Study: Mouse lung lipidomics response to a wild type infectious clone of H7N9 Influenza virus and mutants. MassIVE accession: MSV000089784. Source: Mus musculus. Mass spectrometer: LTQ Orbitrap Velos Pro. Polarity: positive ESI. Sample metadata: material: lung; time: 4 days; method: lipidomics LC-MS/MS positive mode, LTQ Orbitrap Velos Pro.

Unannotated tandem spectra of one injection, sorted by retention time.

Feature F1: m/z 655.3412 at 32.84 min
<peaks>
'354.241': 8
'355.263': 4
'371.302': 4
'383.295': 4
'384.261': 4
'391.126': 13
'392.125': 18
'393.220': 16
'447.198': 31
'448.220': 87
'449.206': 100
'599.484': 7
'637.492': 5
'638.351': 4
</peaks>

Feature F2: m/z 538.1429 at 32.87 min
<peaks>
'281.058': 8
'282.114': 4
'283.014': 8
'297.086': 4
'298.974': 8
'493.456': 5
'505.069': 24
'520.337': 18
'521.162': 100
</peaks>

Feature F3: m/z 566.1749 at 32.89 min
<peaks>
'194.956': 10
'287.172': 13
'437.418': 10
'449.212': 11
'491.280': 15
'503.530': 14
'504.519': 15
'507.341': 37
'509.314': 22
'521.432': 34
'522.259': 98
'548.638': 28
'549.408': 100
'550.359': 12
</peaks>

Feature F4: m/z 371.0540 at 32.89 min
<peaks>
'116.968': 15
'195.036': 100
'268.950': 8
'285.010': 3
'310.997': 10
'329.007': 11
'353.044': 5
'355.070': 3
'371.055': 6
</peaks>

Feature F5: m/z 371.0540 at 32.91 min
<peaks>
'128.968': 10
'146.966': 10
'194.993': 20
'241.118': 15
'259.099': 45
'295.012': 7
'310.999': 8
'325.269': 4
'328.957': 81
'353.118': 16
'355.015': 100
</peaks>

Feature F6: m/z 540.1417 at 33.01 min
<peaks>
'281.099': 4
'299.106': 7
'300.153': 4
'441.293': 3
'459.399': 4
'477.378': 25
'480.476': 5
'494.552': 6
'495.415': 21
'507.056': 11
'521.461': 9
'522.500': 24
'523.161': 100
'531.780': 3
</peaks>

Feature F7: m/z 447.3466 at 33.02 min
<peaks>
'117.010': 85
'147.020': 43
'147.116': 20
'149.023': 100
'149.045': 17
'189.031': 23
'245.094': 43
'259.012': 33
'286.887': 14
'290.334': 14
'335.045': 20
'361.027': 43
'361.095': 20
'391.106': 61
</peaks>

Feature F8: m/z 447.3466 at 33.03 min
<peaks>
'85.121': 21
'99.133': 16
'141.025': 82
'148.966': 6
'289.044': 100
'307.086': 23
'384.314': 3
'387.300': 5
'389.053': 3
'391.066': 17
'402.229': 7
'429.288': 18
'431.014': 84
</peaks>

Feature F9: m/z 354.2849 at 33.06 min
<peaks>
'103.039': 100
'175.048': 67
'267.117': 8
'309.301': 5
'336.407': 11
'337.237': 32
</peaks>

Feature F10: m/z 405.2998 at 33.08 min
<peaks>
'85.087': 21
'99.110': 26
'127.047': 17
'141.082': 41
'148.923': 59
'247.072': 100
'261.007': 33
'265.017': 17
'275.157': 33
'279.161': 14
'289.148': 73
'342.302': 11
'345.128': 11
'387.246': 28
</peaks>

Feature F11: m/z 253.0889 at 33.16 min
<peaks>
'123.103': 7
'133.096': 5
'151.074': 4
'169.111': 5
'177.118': 14
'179.116': 9
'193.126': 20
'194.983': 87
'197.106': 18
'207.141': 13
'211.026': 73
'217.103': 19
'235.197': 100
'236.198': 6
</peaks>

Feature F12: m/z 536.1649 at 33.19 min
<peaks>
'149.045': 52
'167.055': 11
'221.084': 11
'223.063': 12
'225.043': 3
'239.094': 6
'281.051': 84
'299.062': 100
'326.965': 5
'341.018': 11
'344.976': 17
'359.029': 16
'415.037': 59
'503.106': 8
</peaks>
